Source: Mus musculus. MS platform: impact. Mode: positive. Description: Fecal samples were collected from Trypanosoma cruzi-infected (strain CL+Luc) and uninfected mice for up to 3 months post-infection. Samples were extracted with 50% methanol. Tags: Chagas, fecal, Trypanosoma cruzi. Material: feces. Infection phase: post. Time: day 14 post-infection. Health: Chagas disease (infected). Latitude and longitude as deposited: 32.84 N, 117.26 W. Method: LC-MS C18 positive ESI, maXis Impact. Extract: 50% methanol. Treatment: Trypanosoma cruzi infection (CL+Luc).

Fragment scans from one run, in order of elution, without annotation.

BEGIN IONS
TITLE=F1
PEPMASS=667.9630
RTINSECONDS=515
99.0886 15
115.0828 28
117.0988 26
157.1257 20
175.1389 22
233.1761 19
389.2544 28
447.2559 18
563.3366 18
621.3909 18
664.4493 31
664.7670 44
664.9531 18
665.1021 100
665.4395 44
665.7773 31
END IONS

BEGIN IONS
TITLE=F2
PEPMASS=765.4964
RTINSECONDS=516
99.0852 2
108.0918 4
115.0799 3
117.0959 10
137.1122 4
175.1397 4
186.1273 6
233.1815 8
255.1616 2
313.1999 5
389.2538 6
409.2801 4
429.2882 4
438.2899 6
438.7884 3
447.2975 5
467.3164 3
467.8160 3
505.3323 3
554.3716 3
563.3782 4
579.3392 3
621.4065 2
637.3788 4
679.4525 2
738.5236 4
753.4750 3
765.5009 100
END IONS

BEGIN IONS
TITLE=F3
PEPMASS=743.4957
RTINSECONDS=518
99.0844 6
108.0894 3
115.0783 6
117.0957 14
118.1004 5
157.1263 5
175.1355 9
233.1805 7
371.2398 2
380.2497 3
389.2525 5
390.2551 3
419.2255 5
429.2940 2
438.2893 3
447.2934 5
448.2955 3
467.3176 3
477.2632 3
505.3355 3
525.3480 3
554.3743 3
563.3733 4
564.3748 3
621.4173 3
679.4634 3
737.5015 3
743.4870 100
END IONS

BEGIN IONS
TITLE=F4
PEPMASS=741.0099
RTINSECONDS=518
87.0509 25
99.0863 47
103.0414 31
108.0908 28
115.0806 48
117.0955 100
157.1267 76
175.1368 86
186.1277 50
205.1095 35
233.1821 34
291.2207 27
322.2141 28
380.2444 27
389.2512 54
409.7817 31
419.2305 27
438.2872 49
447.2949 45
467.3116 46
495.8254 24
496.3378 34
505.3441 26
525.3552 46
621.4156 25
651.3988 37
709.4436 42
737.4976 54
END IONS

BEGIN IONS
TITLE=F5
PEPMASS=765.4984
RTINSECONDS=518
87.0499 5
99.0846 9
101.1028 4
115.0792 5
117.0970 11
157.1079 4
157.1286 3
175.1386 17
233.1813 9
273.1857 4
331.2223 5
371.2450 5
389.2552 6
409.2688 7
438.2914 6
438.7898 5
447.2902 4
467.3194 4
496.3375 7
496.8285 4
505.3461 6
521.2975 4
554.3769 4
563.3730 8
579.3502 4
679.4615 5
736.5005 4
765.4976 100
END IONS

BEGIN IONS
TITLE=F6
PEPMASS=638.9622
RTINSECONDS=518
108.0916 18
117.0973 88
175.1390 47
186.1275 20
313.2025 23
371.2398 18
389.2534 49
429.2723 17
505.3400 21
506.3493 18
581.0564 16
635.4113 75
635.7424 100
636.0839 59
636.4197 52
636.7559 18
637.4254 16
END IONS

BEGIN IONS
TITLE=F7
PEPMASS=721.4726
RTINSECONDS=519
99.0849 4
103.0438 2
115.0853 3
117.0978 7
157.1076 2
175.1360 7
186.1289 2
208.1245 2
233.1784 3
389.2611 4
447.3119 2
491.2916 2
505.3357 3
549.3403 4
607.3585 3
665.4060 2
718.4812 4
719.1387 2
721.4765 100
END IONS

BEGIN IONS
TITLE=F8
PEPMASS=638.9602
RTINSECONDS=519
117.0972 28
133.0942 10
137.1107 15
157.1071 11
157.1286 10
175.1384 25
186.1206 12
233.1797 27
313.2002 14
331.2078 11
371.2398 17
389.2506 29
447.2888 41
448.2898 12
505.3381 14
563.3699 17
621.4144 10
635.4083 27
635.7496 100
636.0818 57
636.4222 14
636.7696 10
637.3892 14
637.4356 50
END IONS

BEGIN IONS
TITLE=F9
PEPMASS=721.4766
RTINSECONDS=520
81.0405 2
103.0474 2
115.0795 3
117.0957 10
133.0914 4
175.1380 7
186.1284 3
233.1747 4
255.1607 3
375.1956 3
389.2554 3
433.2391 4
447.2895 3
491.2875 3
505.3352 3
607.3734 2
665.4136 3
717.9879 3
718.2427 2
718.4840 4
721.4752 100
END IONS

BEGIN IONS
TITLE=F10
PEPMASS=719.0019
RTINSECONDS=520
103.0430 38
117.0967 100
157.1269 43
175.1368 94
184.0793 28
186.1272 54
233.1770 48
331.2119 33
371.2422 31
447.2972 30
505.3375 44
513.3183 34
665.3982 40
692.9745 28
END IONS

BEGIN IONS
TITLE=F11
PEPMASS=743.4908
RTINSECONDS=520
87.0509 5
99.0881 5
108.0932 5
117.0967 14
157.1063 9
157.1286 4
166.1306 6
175.1362 7
186.1251 6
233.1792 12
244.1716 4
313.2025 5
331.2133 4
351.2279 5
389.2569 6
409.2675 5
438.2892 5
438.7893 4
447.3006 4
467.3080 4
496.3318 7
505.3376 5
525.3489 4
563.3766 7
621.4212 5
679.4581 7
737.5099 5
743.4885 100
END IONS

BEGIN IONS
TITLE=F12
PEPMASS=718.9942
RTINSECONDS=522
99.0862 28
108.0917 40
117.0965 100
175.1409 32
186.1249 38
233.1807 32
715.4946 64
END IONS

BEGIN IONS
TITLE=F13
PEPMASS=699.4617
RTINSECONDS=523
87.0496 3
99.0859 2
115.0807 4
117.0574 3
117.0942 4
157.1282 3
175.1017 2
175.1380 7
233.1815 4
389.2170 4
389.2538 6
447.2876 6
505.2957 4
545.3720 2
563.3502 3
621.3719 3
670.4520 3
679.4272 3
695.9692 5
696.2104 5
696.2559 2
696.4661 4
696.7209 3
697.4631 2
699.4619 100
END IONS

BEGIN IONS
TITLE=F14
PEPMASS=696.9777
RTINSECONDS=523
108.0914 34
115.0792 31
117.0577 41
117.0948 78
137.1110 33
144.0827 41
184.8988 37
186.1284 50
233.1790 100
371.2414 58
387.2440 33
389.2219 55
447.2520 33
447.2927 45
545.3708 29
579.3776 34
670.4641 46
670.9452 33
693.4550 37
END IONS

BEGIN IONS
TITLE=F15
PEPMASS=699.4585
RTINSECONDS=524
87.0510 2
117.0963 4
157.1272 3
175.1386 6
186.1266 2
233.1794 5
331.2139 4
371.2089 2
389.2162 3
447.2657 3
447.2943 4
549.3497 2
563.3591 3
621.3817 3
670.4614 4
670.9542 2
695.9603 4
696.2222 4
696.4604 4
696.6220 3
697.2259 3
697.4254 2
699.4587 100
END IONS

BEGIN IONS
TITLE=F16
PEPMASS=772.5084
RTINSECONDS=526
99.0867 4
108.0918 4
115.0829 4
117.0969 12
157.1081 6
157.1284 6
175.1378 17
215.1479 4
233.1786 7
371.2441 4
389.2500 4
402.2598 4
419.2255 5
433.2789 5
438.2903 5
447.2961 9
460.3055 6
467.3108 7
505.3423 7
525.3577 4
547.3646 4
549.3630 5
563.3732 4
593.3508 5
621.4200 4
651.3952 5
767.4823 5
772.5065 100
END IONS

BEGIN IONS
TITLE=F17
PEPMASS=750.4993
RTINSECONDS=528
87.0475 2
99.0859 4
103.0444 3
108.0918 4
115.0806 4
117.0967 14
157.1095 4
157.1267 3
175.1363 7
177.1225 3
185.1229 6
215.1592 2
233.1799 5
313.1976 3
331.2157 3
389.2547 7
433.2372 2
447.2874 5
505.3337 5
621.4152 3
665.4085 2
688.4567 2
737.5010 2
747.4830 15
747.8149 10
748.1500 8
748.4946 6
750.4943 100
END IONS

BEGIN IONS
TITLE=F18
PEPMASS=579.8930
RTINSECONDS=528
87.0510 82
117.0956 16
559.3621 22
576.7191 100
577.0446 78
577.3762 51
577.7134 17
END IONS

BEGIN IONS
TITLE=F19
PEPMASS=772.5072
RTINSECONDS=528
99.0855 8
103.0452 5
115.0802 7
117.0960 29
157.1101 8
157.1277 7
175.1376 13
233.1776 12
313.2020 5
389.2533 11
402.2611 6
409.2711 5
431.2796 9
438.2923 9
447.2967 11
460.3044 9
467.3080 7
467.8115 5
496.3380 7
518.3441 6
547.3642 7
563.3765 10
607.4028 5
621.4194 8
665.4478 6
723.4975 6
737.5063 7
772.5055 100
END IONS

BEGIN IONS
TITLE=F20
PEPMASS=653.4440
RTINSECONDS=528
99.0890 34
117.0961 100
133.0888 41
157.1092 56
166.0949 34
175.1367 41
233.1783 56
331.2118 44
389.2496 75
421.2546 37
447.3017 57
505.3499 37
525.2855 39
570.3583 37
621.4046 46
650.4080 40
651.4221 53
END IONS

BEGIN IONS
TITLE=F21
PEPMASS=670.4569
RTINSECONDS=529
87.0486 2
99.0846 1
117.0965 7
133.0908 1
157.1085 2
175.1354 7
186.1278 2
197.1169 1
233.1796 3
313.2005 3
371.2460 1
389.2559 6
447.2942 5
448.2967 1
487.3305 1
499.8027 1
505.3356 4
561.3601 1
563.3739 3
564.3774 1
621.4174 2
622.4233 1
661.4584 1
670.4564 100
END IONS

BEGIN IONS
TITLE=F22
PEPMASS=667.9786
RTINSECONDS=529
81.0351 22
87.0506 13
99.0872 13
115.0789 14
117.0956 100
133.0903 12
157.1081 23
175.1371 67
233.1799 33
255.1613 13
273.1962 15
313.2036 13
371.2433 12
389.2554 48
447.2943 30
487.3178 14
505.3373 21
506.3383 22
563.3737 34
564.3823 14
621.4214 19
622.4230 17
648.9538 13
664.0993 12
664.4326 23
664.7568 37
665.0864 27
665.4410 23
END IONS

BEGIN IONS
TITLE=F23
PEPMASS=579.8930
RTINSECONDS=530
87.0490 66
117.0954 18
175.1382 47
447.2889 20
559.3633 19
559.8710 33
576.7097 59
577.0466 100
577.3632 36
577.7134 17
END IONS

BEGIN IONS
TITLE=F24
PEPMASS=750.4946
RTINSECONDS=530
87.0503 7
99.0860 9
108.0911 9
115.0811 4
117.0956 14
157.1260 8
175.1007 4
175.1369 11
185.1216 4
233.1795 8
291.2210 4
389.2531 7
390.2669 4
447.2979 9
448.2988 4
505.3292 6
549.3297 5
563.3818 9
607.3759 4
621.4230 5
679.4672 4
680.4733 4
746.8311 4
747.4846 18
747.8098 10
748.1524 12
748.4834 4
750.4926 100
END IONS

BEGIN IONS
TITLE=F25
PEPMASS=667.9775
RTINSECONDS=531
81.0376 19
99.0850 29
108.0909 22
115.0796 37
117.0959 91
157.1065 20
157.1269 32
166.0967 19
175.1379 77
233.1771 68
255.1593 30
291.2178 20
331.2143 33
371.2413 19
389.2534 60
429.2832 20
447.2902 52
448.2922 19
505.3409 31
506.3427 31
563.3807 50
621.4149 41
664.4316 97
664.7629 100
665.0996 46
665.4206 19
666.2015 26
666.4391 23
END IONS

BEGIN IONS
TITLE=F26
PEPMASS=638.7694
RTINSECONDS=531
89.0674 27
108.0918 41
117.0957 100
118.0974 23
157.1236 22
175.1368 42
233.1799 22
255.1542 21
313.2036 20
377.2168 22
389.2555 40
409.2709 22
447.2990 53
467.3217 24
505.3300 29
506.3347 19
542.3371 32
549.3420 19
563.3766 24
597.3469 24
607.3906 21
621.4211 22
635.0660 19
635.4098 70
635.9182 24
636.9344 23
END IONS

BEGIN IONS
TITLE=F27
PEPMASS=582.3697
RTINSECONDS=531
87.0505 12
117.0949 8
186.1284 4
389.2566 5
432.2537 4
447.2948 8
559.3674 8
582.3702 100
END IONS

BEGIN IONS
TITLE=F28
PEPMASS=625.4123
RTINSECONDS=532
81.0359 7
87.0493 7
99.0863 7
117.0953 15
133.0922 8
157.1251 6
175.1383 20
177.1170 10
233.1784 6
313.2036 6
371.2402 5
387.2252 5
389.2560 12
396.0847 6
433.2642 10
437.2389 7
447.2935 15
491.2903 7
503.3122 5
505.3300 8
553.3150 8
563.3759 5
611.3635 9
621.4187 7
622.0301 24
622.4203 6
623.0498 8
625.4058 100
END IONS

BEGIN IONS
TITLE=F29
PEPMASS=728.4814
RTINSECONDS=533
81.0374 3
108.0912 4
115.0798 5
117.0606 6
117.0960 8
157.1073 5
157.1274 4
175.1361 10
177.1203 3
186.1299 3
233.1794 3
313.2036 3
389.2502 8
390.2620 3
417.2707 3
447.2594 6
447.2926 8
448.2945 4
505.3334 4
506.3269 3
563.3759 5
621.3773 3
674.1148 3
679.4254 3
680.4397 5
699.4746 4
703.4957 3
728.4815 100
END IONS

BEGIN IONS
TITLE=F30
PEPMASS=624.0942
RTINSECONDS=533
87.0510 20
115.0810 20
117.0965 25
133.0926 12
157.1279 11
175.1358 32
313.2051 9
331.2115 10
371.2429 15
389.2551 28
396.0869 10
437.2341 12
447.2950 21
504.8253 9
505.3344 20
520.3234 9
539.9966 13
545.3660 11
549.3578 11
554.3572 11
563.3831 10
620.6850 12
620.7322 31
621.0609 23
621.4144 38
622.0281 100
622.4055 17
END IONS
